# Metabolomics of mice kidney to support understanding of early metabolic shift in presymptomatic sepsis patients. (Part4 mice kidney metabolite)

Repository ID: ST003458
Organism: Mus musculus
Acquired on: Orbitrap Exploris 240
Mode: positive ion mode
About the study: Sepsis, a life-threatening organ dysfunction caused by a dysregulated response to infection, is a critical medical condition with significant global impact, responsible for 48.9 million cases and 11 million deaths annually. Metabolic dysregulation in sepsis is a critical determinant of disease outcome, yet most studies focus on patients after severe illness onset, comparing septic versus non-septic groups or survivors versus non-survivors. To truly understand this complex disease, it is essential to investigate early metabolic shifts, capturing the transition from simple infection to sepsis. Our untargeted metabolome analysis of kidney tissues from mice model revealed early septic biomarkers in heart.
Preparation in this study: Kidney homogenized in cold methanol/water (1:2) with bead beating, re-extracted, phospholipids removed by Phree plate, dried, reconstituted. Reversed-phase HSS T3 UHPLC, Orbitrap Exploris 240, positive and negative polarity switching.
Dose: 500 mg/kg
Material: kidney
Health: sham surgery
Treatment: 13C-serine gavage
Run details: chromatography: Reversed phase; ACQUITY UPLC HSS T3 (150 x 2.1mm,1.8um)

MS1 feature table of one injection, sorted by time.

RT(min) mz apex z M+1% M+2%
5.79 372.722 1.9e5 - - -
5.80 240.079 1.2e6 - - -
5.80 554.625 5.5e5 3 81 -
5.80 269.159 4.8e5 1 15 -
5.80 449.783 3.4e5 - - -
5.80 395.192 2.7e5 - - -
5.80 721.866 2.6e5 2 71 -
5.80 417.174 2.3e5 - - -
5.80 598.308 2.0e5 2 79 -
5.80 444.245 1.8e5 - - -
5.82 384.115 1.2e6 1 17 -
5.82 517.276 8.7e5 2 70 -
5.82 415.208 5.8e5 - - -
5.82 516.755 4.8e5 - - -
5.82 618.365 3.4e5 3 95 -
5.82 579.344 2.4e5 2 63 -
5.83 265.122 1.5e6 - - -
5.83 136.076 9.1e5 - - -
5.83 218.079 7.2e5 - - -
5.83 206.139 6.3e5 - - -
5.83 137.060 4.9e5 - - -
5.83 427.583 3.4e5 3 79 -
5.83 640.871 2.9e5 - - -
5.83 193.138 2.7e5 - - -
5.83 104.053 2.2e5 - - -
5.83 467.348 2.0e5 - - -
5.84 221.170 7.3e5 - - -
5.84 360.213 5.8e5 - - -
5.84 288.192 3.9e5 - - -
5.84 297.145 3.3e5 - - -
5.84 404.193 3.0e5 - - -
5.84 475.770 3.0e5 - - -
5.84 366.219 2.8e5 - - -
5.84 446.273 2.3e5 - - -
5.84 430.278 2.1e5 - - -
5.84 340.150 2.0e5 - - -
5.84 234.178 2.0e5 - - -
5.84 213.160 1.8e5 - - -
5.84 171.113 1.7e5 - - -
5.85 247.129 6.3e5 - - -
5.85 143.118 5.7e5 - - -
5.85 373.281 4.9e5 - - -
5.85 211.105 3.5e5 - - -
5.85 476.267 3.1e5 - - -
5.85 659.373 2.6e5 - - -
5.85 354.195 2.4e5 - - -
5.85 361.207 2.3e5 - - -
5.85 684.326 1.9e5 - - -
5.85 383.190 1.6e5 - - -
5.86 299.190 9.2e5 - - -
5.86 501.315 4.6e5 - - -
5.86 523.257 3.6e5 2 60 -
5.86 373.256 3.5e5 - - -
5.86 607.331 3.3e5 2 80 -
5.86 300.155 3.2e5 - - -
5.86 572.259 3.2e5 2 60 -
5.86 643.828 2.5e5 - - -
5.86 104.071 2.4e5 - - -
5.86 568.809 2.1e5 - - -
5.86 429.554 2.0e5 - - -
5.86 345.213 1.7e5 - - -
5.87 157.133 9.2e5 - - -
5.87 405.271 6.7e5 - - -
5.87 185.128 5.7e5 - - -
5.87 274.176 5.0e5 - - -
5.87 458.309 4.9e5 1 23 -
5.87 423.235 3.4e5 - - -
5.87 583.685 2.5e5 3 89 -
5.87 303.064 2.1e5 - - -
5.87 416.287 2.0e5 - - -
5.87 373.244 2.0e5 - - -
5.87 296.158 2.0e5 - - -
5.87 241.095 1.8e5 - - -
5.88 87.044 9.1e5 - - -
5.88 101.023 4.9e5 - - -
5.88 133.049 4.8e5 - - -
5.88 155.031 4.5e5 - - -
5.88 398.572 2.8e5 3 80 -
5.88 145.086 2.5e5 - - -
5.88 584.338 2.3e5 3 88 -
5.89 255.132 1.3e6 1 11 -
5.89 256.850 7.4e5 3 52 -
5.89 215.139 7.3e5 - - -
5.89 312.153 6.9e5 - - -
5.89 300.217 6.8e5 - - -
5.89 290.171 6.7e5 - - -
5.89 502.298 4.9e5 - - -
5.89 326.169 4.0e5 - - -
5.89 306.145 3.8e5 - - -
5.89 692.373 3.5e5 1 31 -
5.89 442.302 3.0e5 - - -
5.89 599.831 2.5e5 2 53 -
5.89 187.144 2.1e5 - - -
5.90 359.229 6.9e5 - - -
5.90 522.303 5.8e5 - - -
5.90 497.739 3.6e5 - - -
5.92 407.185 9.8e5 1 20 -
5.92 253.128 7.0e5 - - -
5.92 333.192 5.6e5 1 23 -
5.92 331.198 5.0e5 - - -
